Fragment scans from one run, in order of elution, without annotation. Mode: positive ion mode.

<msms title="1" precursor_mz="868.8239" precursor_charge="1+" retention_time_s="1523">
<x>579.502 580.492 581.592</x>
<intensity>48.7 100.0 10.2</intensity>
</msms>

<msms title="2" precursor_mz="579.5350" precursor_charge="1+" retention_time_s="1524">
<x>136.949 151.049 165.098 179.205 193.180 235.109 239.080 253.099 265.241 266.258 267.054 309.203 311.246 327.343</x>
<intensity>14.8 12.5 8.8 8.1 4.3 13.4 8.6 100.0 7.5 8.3 4.3 6.2 7.6 3.3</intensity>
</msms>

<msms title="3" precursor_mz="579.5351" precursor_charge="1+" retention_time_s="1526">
<x>137.085 139.048 151.024 165.107 179.167 235.091 239.080 253.089 265.214 266.212 267.173 271.285 309.293 311.209</x>
<intensity>18.8 3.7 13.0 11.1 10.7 20.3 8.5 100.0 8.1 6.1 7.7 3.4 10.7 7.3</intensity>
</msms>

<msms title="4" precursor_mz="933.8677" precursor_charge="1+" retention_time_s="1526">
<x>575.440 577.421 578.453 579.506 603.410 604.453 632.494 633.499 634.557 635.565 659.517 660.589 915.595 916.574</x>
<intensity>26.0 55.4 45.3 51.8 44.5 27.5 25.9 100.0 73.2 31.2 79.1 64.4 31.5 41.6</intensity>
</msms>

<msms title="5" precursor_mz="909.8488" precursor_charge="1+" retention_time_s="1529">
<x>577.425 578.419 579.504 597.506 599.531 607.481 608.534 625.467 627.421 629.419 631.518 634.504 635.536 653.465</x>
<intensity>28.3 28.0 41.8 55.1 39.1 20.1 23.1 52.2 76.3 26.5 30.3 35.5 40.2 100.0</intensity>
</msms>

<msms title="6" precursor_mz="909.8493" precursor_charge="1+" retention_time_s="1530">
<x>578.516 579.569 597.414 599.397 605.562 608.468 609.533 625.583 627.431 629.438 631.466 634.602 635.511 653.510</x>
<intensity>25.9 21.0 50.1 42.3 16.5 15.4 16.1 44.6 73.3 20.0 17.4 20.9 29.4 100.0</intensity>
</msms>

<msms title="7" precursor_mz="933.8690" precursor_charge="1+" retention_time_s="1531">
<x>575.448 576.453 577.452 578.474 579.531 603.452 604.572 633.559 634.520 635.517 636.579 659.520 660.497 916.623</x>
<intensity>30.1 34.4 62.4 59.9 47.9 45.4 37.9 85.6 94.4 29.7 37.4 68.0 100.0 59.7</intensity>
</msms>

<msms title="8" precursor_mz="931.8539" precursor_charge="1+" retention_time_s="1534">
<x>518.316 576.550 601.884 602.562 604.680 630.312 631.692 632.627 633.634 634.581 657.619 658.598 914.597 915.126</x>
<intensity>6.5 6.5 19.7 76.6 13.7 6.2 37.5 100.0 19.4 24.1 9.6 17.0 71.2 15.2</intensity>
</msms>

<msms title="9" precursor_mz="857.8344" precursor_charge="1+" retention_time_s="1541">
<x>311.230 542.531 556.578 584.497 601.409 640.615</x>
<intensity>1.7 100.0 8.4 71.9 1.4 18.9</intensity>
</msms>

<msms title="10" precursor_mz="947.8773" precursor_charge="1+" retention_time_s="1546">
<x>579.539 607.491 621.228 677.629 887.815 905.407</x>
<intensity>100.0 5.0 7.3 21.0 81.7 4.3</intensity>
</msms>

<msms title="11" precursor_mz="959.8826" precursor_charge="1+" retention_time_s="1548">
<x>601.544 602.530 603.705 604.544 631.905 632.611 658.660 659.595 660.601 661.568 662.604 686.698 924.827 942.740</x>
<intensity>24.5 32.6 15.2 36.8 10.6 13.2 13.6 34.3 69.3 13.3 36.6 20.4 15.0 100.0</intensity>
</msms>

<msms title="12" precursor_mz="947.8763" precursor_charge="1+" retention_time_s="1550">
<x>579.588 620.455 677.534 887.675 904.000 919.238</x>
<intensity>100.0 2.3 20.6 63.2 1.8 4.8</intensity>
</msms>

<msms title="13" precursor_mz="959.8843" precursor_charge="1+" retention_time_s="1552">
<x>601.583 602.527 603.368 604.614 632.517 658.670 659.626 660.597 661.550 662.678 685.989 686.684 924.915 942.642</x>
<intensity>49.6 59.9 17.1 69.5 14.2 40.6 50.0 76.5 26.0 51.5 21.9 22.8 10.0 100.0</intensity>
</msms>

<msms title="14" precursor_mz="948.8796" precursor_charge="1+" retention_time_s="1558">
<x>579.424 580.535 675.492 691.489 863.636 887.636 888.829 904.727</x>
<intensity>18.7 100.0 7.5 9.2 3.0 2.5 28.5 2.5</intensity>
</msms>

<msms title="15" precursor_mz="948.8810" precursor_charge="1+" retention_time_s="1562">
<x>579.443 580.169 580.717 590.553 595.182 608.640 636.364 654.319 696.598 837.318 867.323 888.762</x>
<intensity>32.6 32.6 70.8 28.1 6.6 18.9 6.1 15.2 14.1 19.2 11.8 100.0</intensity>
</msms>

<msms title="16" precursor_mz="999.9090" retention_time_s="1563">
<x>263.309 377.413 575.504 577.443 603.634 604.636 633.362 645.727 659.721 740.818 898.398 953.790 963.545</x>
<intensity>15.2 12.1 17.0 26.8 39.6 6.1 47.0 5.4 100.0 6.1 14.4 62.3 5.8</intensity>
</msms>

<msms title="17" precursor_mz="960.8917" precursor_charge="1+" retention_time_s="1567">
<x>602.520 603.599 604.458 605.500 659.744 660.549 661.643 662.609 663.603 687.488 914.727 925.815 942.949 943.755</x>
<intensity>26.8 49.0 20.8 17.5 23.3 22.0 57.0 9.3 22.9 18.7 7.5 8.3 9.4 100.0</intensity>
</msms>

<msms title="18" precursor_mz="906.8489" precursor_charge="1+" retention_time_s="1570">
<x>283.278 549.494 551.394 577.457 579.511 605.547 607.480 621.686 633.488 635.953 661.529 889.123 889.798</x>
<intensity>1.1 5.3 4.1 90.8 3.9 11.2 57.8 1.6 100.0 1.4 2.8 4.7 11.6</intensity>
</msms>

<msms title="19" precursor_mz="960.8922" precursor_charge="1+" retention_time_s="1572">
<x>575.455 601.451 602.581 603.571 604.570 606.635 631.660 660.714 661.309 661.841 662.676 663.558 687.556 943.462</x>
<intensity>16.1 13.8 26.5 42.6 27.6 20.1 19.7 49.0 68.0 46.6 21.1 48.8 24.3 100.0</intensity>
</msms>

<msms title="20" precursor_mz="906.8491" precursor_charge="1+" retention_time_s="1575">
<x>549.642 577.418 579.552 605.609 607.508 633.517 635.800 770.502 846.508 850.907 889.699</x>
<intensity>2.5 100.0 6.4 17.0 63.8 97.5 1.3 1.4 1.5 1.4 9.7</intensity>
</msms>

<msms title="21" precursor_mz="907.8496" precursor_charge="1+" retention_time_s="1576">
<x>549.558 551.540 552.495 577.452 578.450 580.594 605.515 606.507 607.531 608.506 633.492 634.479 889.750 890.670</x>
<intensity>4.0 1.9 2.4 82.1 93.0 1.8 12.2 23.4 52.3 57.9 88.2 100.0 5.2 18.1</intensity>
</msms>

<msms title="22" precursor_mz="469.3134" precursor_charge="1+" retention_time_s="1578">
<x>311.102 325.107 326.748 368.374 400.926 401.879 405.320 409.060 410.988 422.929 425.077 425.950 450.886 451.766</x>
<intensity>22.8 81.2 10.8 9.5 100.0 32.1 6.7 29.4 8.6 22.0 14.4 15.3 89.5 78.5</intensity>
</msms>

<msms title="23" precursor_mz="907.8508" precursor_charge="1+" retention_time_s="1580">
<x>550.516 552.566 576.790 577.417 578.438 605.600 606.575 607.515 608.524 633.510 634.528 635.828 889.670 890.618</x>
<intensity>3.8 4.4 2.4 71.8 75.6 12.7 9.3 39.6 46.6 68.6 100.0 2.4 4.1 10.5</intensity>
</msms>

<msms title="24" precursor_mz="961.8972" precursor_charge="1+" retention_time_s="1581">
<x>578.576 603.467 604.608 605.508 606.685 634.636 660.503 661.564 662.633 664.712 687.673 688.592 689.178 944.792</x>
<intensity>23.1 19.5 15.7 26.3 10.0 11.4 29.9 63.7 100.0 42.6 19.2 34.4 8.1 88.1</intensity>
</msms>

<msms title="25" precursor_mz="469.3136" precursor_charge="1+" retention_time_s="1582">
<x>299.189 325.011 326.406 387.009 395.906 400.808 402.052 408.777 410.845 411.912 422.889 424.997 451.047 452.097</x>
<intensity>8.3 40.5 13.4 10.6 10.8 100.0 10.0 10.8 8.9 7.4 20.3 8.0 78.6 17.3</intensity>
</msms>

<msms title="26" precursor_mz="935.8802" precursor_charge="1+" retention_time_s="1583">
<x>576.410 577.371 578.507 606.599 634.607 635.656 636.686 637.461 661.609 662.190 662.701 664.621 889.375 918.731</x>
<intensity>27.4 61.3 70.0 41.2 58.8 77.1 99.8 27.8 66.0 68.1 100.0 20.6 16.9 46.6</intensity>
</msms>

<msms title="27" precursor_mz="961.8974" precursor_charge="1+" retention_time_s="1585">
<x>576.421 577.465 578.535 603.572 604.552 631.612 632.504 660.513 661.548 662.609 664.547 687.605 688.615 944.798</x>
<intensity>30.1 32.7 21.2 20.4 60.6 16.9 27.4 29.6 67.2 100.0 17.9 35.9 46.5 23.6</intensity>
</msms>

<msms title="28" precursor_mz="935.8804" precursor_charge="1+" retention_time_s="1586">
<x>577.417 578.434 604.458 605.661 606.718 634.536 635.630 636.605 637.618 638.721 660.659 661.587 662.531 918.640</x>
<intensity>52.1 72.2 8.9 15.1 16.0 41.9 41.6 72.2 19.9 8.7 15.2 50.0 100.0 31.8</intensity>
</msms>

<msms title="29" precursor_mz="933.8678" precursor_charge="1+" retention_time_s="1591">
<x>575.439 576.486 577.408 578.613 603.552 604.584 632.696 633.518 634.456 635.668 636.536 659.540 660.496 916.474</x>
<intensity>33.9 63.2 27.2 41.6 35.4 53.8 12.4 48.3 100.0 38.4 43.6 54.7 93.6 34.1</intensity>
</msms>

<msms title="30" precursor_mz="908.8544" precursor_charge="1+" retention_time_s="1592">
<x>551.494 553.161 577.466 578.474 579.466 606.498 607.435 608.470 609.541 633.562 634.495 635.641 636.643 891.437</x>
<intensity>8.8 5.2 26.4 65.6 57.8 4.7 37.1 37.5 24.0 12.9 49.3 100.0 6.3 11.5</intensity>
</msms>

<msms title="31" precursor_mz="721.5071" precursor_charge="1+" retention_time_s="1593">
<x>283.334 284.236 311.268 312.317 381.679 621.952 652.772 653.860 674.991 675.829 678.954 703.026 703.719 704.818</x>
<intensity>100.0 30.4 19.1 6.9 10.8 7.4 85.7 9.2 48.7 17.0 7.3 29.9 22.3 4.1</intensity>
</msms>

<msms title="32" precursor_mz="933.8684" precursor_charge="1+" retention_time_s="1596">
<x>575.533 576.539 577.600 578.526 603.636 604.465 632.569 633.480 634.531 635.578 636.578 659.620 660.482 916.874</x>
<intensity>26.6 39.6 15.7 36.2 28.0 46.9 23.0 50.4 100.0 15.7 60.2 23.2 75.6 20.3</intensity>
</msms>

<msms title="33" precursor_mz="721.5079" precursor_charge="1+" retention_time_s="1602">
<x>251.134 284.228 513.049 632.273 635.682 652.709 653.216 662.224 663.267 674.764 675.402 676.452 677.678 703.273</x>
<intensity>15.2 59.0 17.6 7.4 13.5 100.0 20.8 20.0 31.4 15.9 16.2 29.0 19.4 7.4</intensity>
</msms>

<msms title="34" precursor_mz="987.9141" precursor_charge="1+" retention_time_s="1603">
<x>575.686 601.480 602.530 603.584 604.369 630.432 632.510 660.596 687.607 688.572 689.591 690.674 920.067 970.652</x>
<intensity>7.5 31.8 68.6 18.2 23.6 17.7 23.5 16.7 36.4 99.9 17.3 40.5 6.2 100.0</intensity>
</msms>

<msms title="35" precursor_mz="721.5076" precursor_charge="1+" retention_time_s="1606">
<x>283.199 520.496 534.217 652.839 653.863 660.803 661.500 662.219 674.983 679.273 692.924 698.047 702.630 703.381</x>
<intensity>75.2 6.2 6.9 100.0 7.7 10.5 5.7 8.0 31.4 3.6 15.2 10.6 18.0 17.1</intensity>
</msms>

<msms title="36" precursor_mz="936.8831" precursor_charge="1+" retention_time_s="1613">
<x>577.337 578.444 579.518 606.727 607.476 634.712 635.670 636.681 637.665 662.540 663.585 868.703 890.887 919.701</x>
<intensity>10.0 100.0 51.6 7.5 13.0 10.1 21.8 36.2 54.7 75.0 95.6 17.5 11.2 35.8</intensity>
</msms>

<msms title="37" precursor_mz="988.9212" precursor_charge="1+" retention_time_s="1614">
<x>602.570 603.475 605.464 659.462 663.712 688.037 688.628 689.615 690.820 691.499 715.723 920.641 942.734 971.819</x>
<intensity>79.0 58.7 25.5 11.0 17.2 10.3 76.7 100.0 31.7 29.3 12.2 10.0 11.8 90.8</intensity>
</msms>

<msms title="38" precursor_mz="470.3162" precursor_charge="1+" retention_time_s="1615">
<x>256.935 384.991 395.796 401.979 402.979 409.926 410.925 423.943 424.681 425.798 442.182 450.049 452.038 453.077</x>
<intensity>80.8 17.5 21.6 44.9 37.9 24.5 33.7 80.7 21.5 63.1 14.7 34.9 100.0 38.9</intensity>
</msms>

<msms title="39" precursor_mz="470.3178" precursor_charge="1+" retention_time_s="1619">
<x>256.960 326.378 341.180 370.858 381.756 401.944 403.060 410.126 410.904 423.966 425.930 434.308 451.969 453.135</x>
<intensity>86.2 29.0 16.7 18.7 28.1 52.9 31.2 25.7 24.5 100.0 71.9 17.6 86.7 40.5</intensity>
</msms>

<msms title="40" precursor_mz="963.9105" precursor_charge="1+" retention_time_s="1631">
<x>576.462 577.185 604.642 605.590 661.548 662.812 663.683 664.624 689.495 690.624 917.134 918.448 944.607 946.568</x>
<intensity>20.1 15.3 18.9 31.9 14.5 22.8 60.7 100.0 28.9 24.1 13.4 14.6 35.0 80.3</intensity>
</msms>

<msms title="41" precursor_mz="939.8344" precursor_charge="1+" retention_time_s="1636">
<x>571.135 577.452 599.595 627.566 629.547 635.107 635.699 637.687 655.668 657.577 661.487 682.921 683.515 893.944</x>
<intensity>3.1 3.4 77.9 22.0 7.5 5.9 17.7 3.0 18.2 57.1 24.1 5.1 100.0 3.0</intensity>
</msms>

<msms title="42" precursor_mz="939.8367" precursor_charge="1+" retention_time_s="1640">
<x>571.439 577.575 599.523 605.569 627.447 635.555 655.532 657.494 661.674 683.410 770.688 851.167 879.554 921.370</x>
<intensity>7.6 28.1 93.6 10.6 14.5 27.7 8.8 70.2 28.8 100.0 5.1 13.1 8.4 4.4</intensity>
</msms>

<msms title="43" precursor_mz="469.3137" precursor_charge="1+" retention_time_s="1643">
<x>325.117 339.046 343.264 384.177 400.878 401.933 408.993 413.807 423.092 424.832 426.014 450.694 451.461 452.274</x>
<intensity>41.8 13.2 4.3 5.4 100.0 11.2 5.6 5.6 5.6 6.0 3.9 44.1 26.5 16.4</intensity>
</msms>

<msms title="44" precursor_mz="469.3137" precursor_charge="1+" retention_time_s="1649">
<x>325.050 338.881 355.188 395.864 400.907 401.984 410.948 422.728 423.896 425.855 450.885 451.520 452.246 459.899</x>
<intensity>39.1 9.0 6.7 7.6 100.0 8.4 11.5 14.3 5.3 6.4 47.7 17.7 22.7 5.5</intensity>
</msms>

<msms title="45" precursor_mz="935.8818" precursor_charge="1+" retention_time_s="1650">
<x>549.531 577.410 578.451 579.481 605.511 606.588 633.596 634.574 635.592 636.613 661.576 662.606 664.541 918.657</x>
<intensity>2.9 41.2 69.4 2.8 12.0 10.5 4.3 16.6 23.9 46.9 38.7 100.0 3.5 19.1</intensity>
</msms>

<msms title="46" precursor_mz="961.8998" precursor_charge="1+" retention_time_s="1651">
<x>575.460 576.370 603.484 604.625 631.678 632.579 634.462 661.524 662.553 663.632 664.540 687.604 688.637 944.533</x>
<intensity>45.5 50.2 18.0 46.6 16.1 29.2 17.5 62.5 100.0 33.8 61.8 19.3 81.3 15.8</intensity>
</msms>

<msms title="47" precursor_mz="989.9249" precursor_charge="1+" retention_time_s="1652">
<x>321.316 603.620 604.573 631.536 659.688 660.683 661.720 688.868 689.547 690.716 691.998 921.268 943.047 972.677</x>
<intensity>13.2 26.4 43.7 27.0 20.3 13.8 18.9 11.5 40.3 100.0 13.7 13.1 12.5 35.7</intensity>
</msms>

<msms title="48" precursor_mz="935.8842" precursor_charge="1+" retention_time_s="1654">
<x>550.620 577.440 578.415 606.609 633.449 634.602 635.532 636.633 661.505 662.620 664.692 888.977 901.268 918.557</x>
<intensity>3.6 50.8 67.7 9.4 9.3 13.9 40.2 64.2 49.6 100.0 5.3 3.9 2.5 9.9</intensity>
</msms>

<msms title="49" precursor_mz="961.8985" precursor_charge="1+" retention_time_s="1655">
<x>575.438 576.549 603.518 604.500 631.650 632.543 634.486 661.453 662.599 663.565 664.639 687.620 688.672 944.623</x>
<intensity>26.6 40.1 24.8 31.6 10.6 16.0 9.1 37.7 100.0 16.7 72.1 8.9 69.6 25.2</intensity>
</msms>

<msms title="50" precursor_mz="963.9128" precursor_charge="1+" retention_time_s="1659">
<x>576.251 577.478 578.479 634.540 661.865 662.680 663.545 664.581 689.603 690.659 765.314 878.870 895.833 903.533</x>
<intensity>16.8 27.1 42.9 6.4 15.3 26.1 39.9 54.2 22.0 100.0 9.5 6.7 18.0 19.1</intensity>
</msms>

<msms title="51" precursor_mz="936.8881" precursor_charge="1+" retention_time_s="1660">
<x>577.635 578.522 579.397 607.576 635.648 636.687 637.555 662.588 663.550 868.700 892.587 903.224 918.284 919.499</x>
<intensity>17.6 82.1 92.6 29.2 39.8 24.0 38.7 36.4 100.0 40.2 10.8 11.8 19.2 19.8</intensity>
</msms>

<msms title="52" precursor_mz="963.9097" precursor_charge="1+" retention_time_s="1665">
<x>577.485 578.528 606.641 634.956 661.647 662.815 663.757 664.698 689.669 690.576 816.949 879.228 946.270 946.832</x>
<intensity>38.8 56.4 12.9 6.6 9.6 6.5 29.9 36.8 42.3 100.0 5.0 6.8 11.7 14.6</intensity>
</msms>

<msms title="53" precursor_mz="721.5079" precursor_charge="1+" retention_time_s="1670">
<x>283.265 284.220 321.311 635.729 636.860 652.848 653.965 660.955 663.100 674.914 693.353 700.779 702.653 704.152</x>
<intensity>60.9 16.7 5.7 8.3 9.3 100.0 12.0 20.7 8.1 62.3 12.2 8.6 23.1 19.2</intensity>
</msms>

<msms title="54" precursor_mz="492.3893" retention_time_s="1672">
<x>171.104 362.911 364.942 407.023 423.898 425.088 431.963 432.949 433.958 445.749 447.942 463.391 473.927 474.812</x>
<intensity>100.0 4.6 5.0 2.6 10.6 12.4 5.8 6.0 3.3 7.9 5.8 2.6 14.2 9.0</intensity>
</msms>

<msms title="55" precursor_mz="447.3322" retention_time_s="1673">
<x>171.028 302.997 317.005 343.028 365.004 378.854 379.828 387.895 388.858 401.015 401.753 410.894 428.841 430.907</x>
<intensity>23.4 5.0 3.7 6.6 3.0 100.0 4.7 6.6 2.6 5.6 2.6 4.4 17.6 63.9</intensity>
</msms>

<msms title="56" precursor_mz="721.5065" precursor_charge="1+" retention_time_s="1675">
<x>397.236 607.091 636.686 639.051 652.853 653.779 660.864 674.869 678.818 688.274 692.867 703.389 721.497</x>
<intensity>5.4 1.7 5.0 9.6 100.0 14.4 6.3 47.2 1.7 20.4 4.6 10.1 5.9</intensity>
</msms>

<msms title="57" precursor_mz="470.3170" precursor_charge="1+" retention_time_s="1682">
<x>257.047 385.223 395.911 401.969 402.997 409.844 410.954 423.929 424.988 440.192 450.018 451.981 453.230 463.744</x>
<intensity>60.0 14.6 21.5 47.1 39.6 20.2 26.7 70.5 16.4 17.1 19.9 100.0 30.0 17.0</intensity>
</msms>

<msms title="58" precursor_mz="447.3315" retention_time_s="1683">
<x>171.170 303.037 317.012 343.089 365.019 378.882 387.093 388.878 400.971 401.696 428.872 429.462 429.997 430.952</x>
<intensity>39.4 5.1 4.9 4.6 3.1 100.0 4.2 2.9 5.9 3.4 15.0 3.7 4.1 65.1</intensity>
</msms>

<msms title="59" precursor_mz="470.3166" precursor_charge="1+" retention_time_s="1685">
<x>256.955 341.096 395.809 402.010 402.894 409.929 410.681 420.289 424.047 425.023 429.022 449.781 451.897 452.664</x>
<intensity>75.5 17.0 18.7 60.8 41.8 47.4 21.8 23.7 81.1 18.0 17.9 38.9 100.0 27.6</intensity>
</msms>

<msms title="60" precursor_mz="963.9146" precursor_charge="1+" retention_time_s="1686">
<x>577.519 578.554 606.637 633.532 634.667 662.688 663.635 664.686 689.469 690.723 896.274 907.410 920.771 946.554</x>
<intensity>41.5 71.7 22.1 9.6 15.9 47.8 35.8 100.0 50.7 96.8 8.3 7.5 9.2 11.8</intensity>
</msms>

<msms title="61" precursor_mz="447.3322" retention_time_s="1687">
<x>171.154 306.375 342.268 361.980 363.048 378.836 379.801 386.880 387.992 400.990 404.931 429.065 430.064 430.951</x>
<intensity>27.5 1.8 2.0 5.9 2.0 100.0 4.0 2.4 1.9 9.9 4.2 18.7 3.6 46.8</intensity>
</msms>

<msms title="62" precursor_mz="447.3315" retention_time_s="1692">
<x>171.117 303.003 305.917 342.958 361.863 364.951 378.856 379.932 386.918 400.762 405.013 428.822 429.459 430.881</x>
<intensity>34.7 6.0 2.4 6.1 2.9 2.6 100.0 2.6 6.7 5.4 3.6 12.0 9.3 56.3</intensity>
</msms>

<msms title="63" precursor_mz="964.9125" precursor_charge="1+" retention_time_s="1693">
<x>311.229 577.549 578.475 579.540 606.371 634.366 635.814 664.636 665.786 690.733 691.522 828.777 896.851 918.814</x>
<intensity>20.7 20.2 100.0 41.8 24.8 27.9 18.2 45.3 68.8 17.8 87.7 19.8 41.9 25.0</intensity>
</msms>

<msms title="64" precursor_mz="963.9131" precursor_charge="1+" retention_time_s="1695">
<x>577.385 578.552 605.601 634.526 662.623 663.588 664.570 689.321 689.873 690.629 896.217 903.872 917.865 946.721</x>
<intensity>42.9 100.0 10.3 11.5 33.7 27.2 59.5 24.0 21.6 58.5 8.2 4.1 4.6 5.6</intensity>
</msms>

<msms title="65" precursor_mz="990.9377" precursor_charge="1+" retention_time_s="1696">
<x>604.909 632.824 661.823 663.723 690.496 691.638 693.052 909.962 922.689 944.363 945.008 960.707 972.865 973.826</x>
<intensity>34.7 20.1 17.5 20.2 92.3 100.0 11.1 12.4 37.6 16.1 20.5 30.3 25.5 37.5</intensity>
</msms>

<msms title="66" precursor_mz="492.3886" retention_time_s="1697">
<x>171.049 364.825 378.905 424.092 425.006 432.960 433.997 434.870 445.779 446.945 447.951 450.799 473.852 475.005</x>
<intensity>100.0 7.2 3.8 3.4 12.4 8.5 2.1 2.2 5.5 5.0 5.0 2.5 10.1 7.8</intensity>
</msms>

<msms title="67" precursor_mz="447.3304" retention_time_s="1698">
<x>171.124 316.928 361.928 362.931 364.918 378.844 379.798 386.963 400.923 401.753 404.994 428.847 429.515 430.969</x>
<intensity>28.5 5.0 3.3 2.7 3.4 100.0 6.6 6.6 7.0 2.7 3.3 13.0 7.1 50.6</intensity>
</msms>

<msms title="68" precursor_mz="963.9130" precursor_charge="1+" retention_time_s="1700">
<x>577.412 578.526 606.592 633.767 634.522 661.637 662.634 663.493 664.511 689.548 690.633 856.895 919.190 946.399</x>
<intensity>45.8 69.3 5.5 11.9 11.0 7.0 21.3 32.6 55.2 29.2 100.0 7.6 5.6 22.4</intensity>
</msms>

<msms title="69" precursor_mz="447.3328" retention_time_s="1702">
<x>171.069 302.942 316.909 343.293 364.894 378.817 379.779 386.979 387.966 400.874 428.729 429.486 430.095 431.043</x>
<intensity>35.8 6.3 3.1 3.2 6.3 100.0 5.9 6.3 2.5 6.1 16.1 6.5 3.5 55.1</intensity>
</msms>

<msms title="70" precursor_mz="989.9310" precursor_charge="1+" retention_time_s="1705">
<x>603.486 604.425 606.859 631.584 632.605 659.589 660.650 662.568 688.492 689.630 690.597 692.785 904.745 972.764</x>
<intensity>20.0 35.3 5.2 9.6 6.7 6.3 4.9 7.2 21.8 26.6 100.0 13.9 7.7 20.0</intensity>
</msms>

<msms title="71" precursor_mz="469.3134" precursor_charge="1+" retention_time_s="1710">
<x>299.249 325.049 338.888 386.996 400.790 402.023 408.813 410.761 422.938 424.253 425.812 450.806 451.468 452.215</x>
<intensity>5.0 17.3 10.5 8.1 100.0 7.9 7.1 12.8 8.4 5.4 5.6 49.4 21.1 11.2</intensity>
</msms>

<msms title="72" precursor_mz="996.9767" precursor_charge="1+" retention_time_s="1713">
<x>666.569 667.600 668.604 669.677 928.580 950.753 973.433 979.705</x>
<intensity>61.8 100.0 11.8 22.0 1.9 1.0 1.1 9.3</intensity>
</msms>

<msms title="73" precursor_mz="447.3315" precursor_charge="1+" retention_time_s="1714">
<x>171.089 302.888 316.904 343.127 364.943 378.823 379.928 387.100 400.944 404.151 405.288 411.308 428.938 430.918</x>
<intensity>24.5 3.1 3.8 3.9 4.9 100.0 3.3 3.6 8.7 2.3 2.2 2.1 14.5 42.7</intensity>
</msms>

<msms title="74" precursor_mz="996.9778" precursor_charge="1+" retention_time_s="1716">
<x>666.504 667.577 668.579 669.575 928.697 979.573</x>
<intensity>49.7 100.0 14.9 20.0 1.4 6.7</intensity>
</msms>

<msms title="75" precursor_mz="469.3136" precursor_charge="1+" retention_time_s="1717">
<x>325.137 326.045 338.877 383.816 400.967 401.978 408.851 410.965 423.034 423.704 427.450 450.740 451.373 452.307</x>
<intensity>18.3 2.5 11.0 2.3 100.0 8.7 4.1 5.3 16.5 9.6 3.2 29.6 15.4 6.5</intensity>
</msms>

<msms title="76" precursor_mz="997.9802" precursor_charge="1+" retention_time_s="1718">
<x>666.611 667.597 668.610 669.660 670.703 925.740 937.411 951.905 963.407 980.375 980.921</x>
<intensity>30.7 100.0 98.4 16.8 29.8 3.0 1.1 2.1 1.2 4.9 8.2</intensity>
</msms>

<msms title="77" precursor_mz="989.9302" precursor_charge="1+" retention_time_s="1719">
<x>603.774 604.496 632.705 689.651 690.556 691.524 692.487 815.313 921.543 929.793 943.670 955.042 963.038 972.552</x>
<intensity>26.5 24.3 17.2 41.9 100.0 13.6 20.7 5.4 8.3 8.8 5.4 9.2 6.9 48.5</intensity>
</msms>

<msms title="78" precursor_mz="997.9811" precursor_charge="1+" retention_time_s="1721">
<x>666.627 667.598 668.615 669.618 670.688 829.191 928.866 929.391 951.526 980.792</x>
<intensity>28.9 98.7 100.0 22.3 16.1 1.8 1.9 1.5 1.0 15.5</intensity>
</msms>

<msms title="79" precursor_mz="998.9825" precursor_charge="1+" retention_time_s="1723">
<x>666.781 667.636 668.612 669.544 670.666 671.703 749.851 931.135 938.541 942.415 952.683 954.325 980.592 981.798</x>
<intensity>5.2 47.2 100.0 79.0 18.5 15.7 2.3 3.2 3.9 2.0 1.8 2.0 6.4 8.1</intensity>
</msms>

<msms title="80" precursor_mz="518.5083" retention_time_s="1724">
<x>304.969 386.909 433.065 434.157 450.083 451.076 458.968 471.744 472.252 474.169 475.013 499.736 500.259 500.952</x>
<intensity>22.1 18.7 23.5 22.5 74.3 100.0 26.4 65.6 18.6 31.3 19.1 50.5 32.1 75.3</intensity>
</msms>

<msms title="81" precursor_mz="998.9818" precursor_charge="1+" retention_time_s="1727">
<x>269.325 666.561 667.572 668.625 669.572 670.728 671.645 869.498 930.666 938.690 952.667 981.760</x>
<intensity>2.5 10.9 42.8 100.0 69.7 17.2 25.3 1.6 6.2 1.8 7.4 11.8</intensity>
</msms>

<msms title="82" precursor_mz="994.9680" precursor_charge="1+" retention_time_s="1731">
<x>626.505 665.697 709.727 712.000 851.273 926.909 948.608 977.721</x>
<intensity>5.1 100.0 2.1 2.4 2.1 2.1 18.2 14.1</intensity>
</msms>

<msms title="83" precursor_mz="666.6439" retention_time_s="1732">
<x>283.238 293.292 309.346 353.255 354.320 554.202 584.847 598.795 606.690 610.250 620.000 638.826 648.518 649.282</x>
<intensity>21.0 53.9 23.6 23.3 22.6 16.6 19.3 100.0 12.1 40.6 22.1 12.3 16.7 20.8</intensity>
</msms>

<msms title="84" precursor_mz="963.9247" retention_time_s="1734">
<x>577.452 578.517 634.639 663.657 664.642 689.650 690.648 771.871 895.599 904.095 909.869 945.678 946.349 948.041</x>
<intensity>55.5 67.1 13.2 26.9 87.1 37.3 100.0 8.7 9.2 16.5 8.3 8.4 35.7 8.4</intensity>
</msms>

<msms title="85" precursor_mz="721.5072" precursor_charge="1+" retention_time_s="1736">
<x>283.331 284.294 548.039 577.096 613.966 650.694 652.854 653.811 674.884 675.628 676.224 677.671 703.636 721.502</x>
<intensity>42.1 54.3 10.5 16.3 12.4 9.7 100.0 16.8 36.7 18.6 7.8 11.0 4.9 7.6</intensity>
</msms>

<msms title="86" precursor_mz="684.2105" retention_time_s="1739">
<x>267.228 285.091 322.841 341.085 355.003 428.898 445.103 615.798 616.862 623.800 637.949 665.792 667.320 675.375</x>
<intensity>3.2 3.3 3.5 24.1 15.2 100.0 4.5 14.3 7.1 4.3 5.8 5.7 2.5 2.9</intensity>
</msms>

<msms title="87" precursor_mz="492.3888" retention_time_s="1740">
<x>171.047 254.259 362.903 364.997 378.971 406.930 423.956 425.009 431.903 446.046 447.138 447.929 473.921 475.004</x>
<intensity>100.0 7.1 2.7 5.0 4.5 4.5 3.7 19.0 7.0 5.3 13.8 3.1 12.9 14.9</intensity>
</msms>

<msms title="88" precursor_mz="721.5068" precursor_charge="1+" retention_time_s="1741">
<x>283.252 284.357 477.364 635.589 652.858 654.091 674.682 675.725 690.182 692.015 704.091 714.455</x>
<intensity>33.7 12.3 3.8 6.4 100.0 3.1 29.7 14.9 3.1 18.6 3.0 3.1</intensity>
</msms>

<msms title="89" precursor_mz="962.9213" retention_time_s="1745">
<x>311.364 552.226 577.416 633.683 663.565 689.422 691.636 764.779 823.000 832.818 893.502 894.792 946.000 954.312</x>
<intensity>3.1 6.7 65.0 18.4 43.4 100.0 3.1 7.9 3.3 3.3 6.5 29.4 3.5 9.5</intensity>
</msms>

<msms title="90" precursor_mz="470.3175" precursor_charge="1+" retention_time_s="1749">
<x>256.988 325.909 371.078 385.018 401.959 402.884 410.845 423.977 425.037 425.929 426.903 428.007 451.925 452.737</x>
<intensity>51.4 19.3 19.5 15.2 79.3 46.3 30.8 100.0 16.9 26.2 13.5 13.0 71.0 23.6</intensity>
</msms>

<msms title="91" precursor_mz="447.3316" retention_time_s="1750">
<x>171.031 302.982 311.019 316.989 363.074 378.937 379.855 386.891 388.984 400.898 403.048 428.950 430.386 430.921</x>
<intensity>20.0 1.7 1.6 2.7 2.0 100.0 4.9 4.0 4.6 7.0 2.2 11.2 3.1 33.0</intensity>
</msms>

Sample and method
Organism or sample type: Mus musculus
MS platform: LTQ-FT Thermo Scientific
Run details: material: hepatocyte lipid droplets; treatment: fed normal chow diet; method: TG positive mode LC-MS, LTQ ion trap; genotype: wild type
Dataset: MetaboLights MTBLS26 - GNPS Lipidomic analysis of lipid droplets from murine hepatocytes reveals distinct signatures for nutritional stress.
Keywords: murine
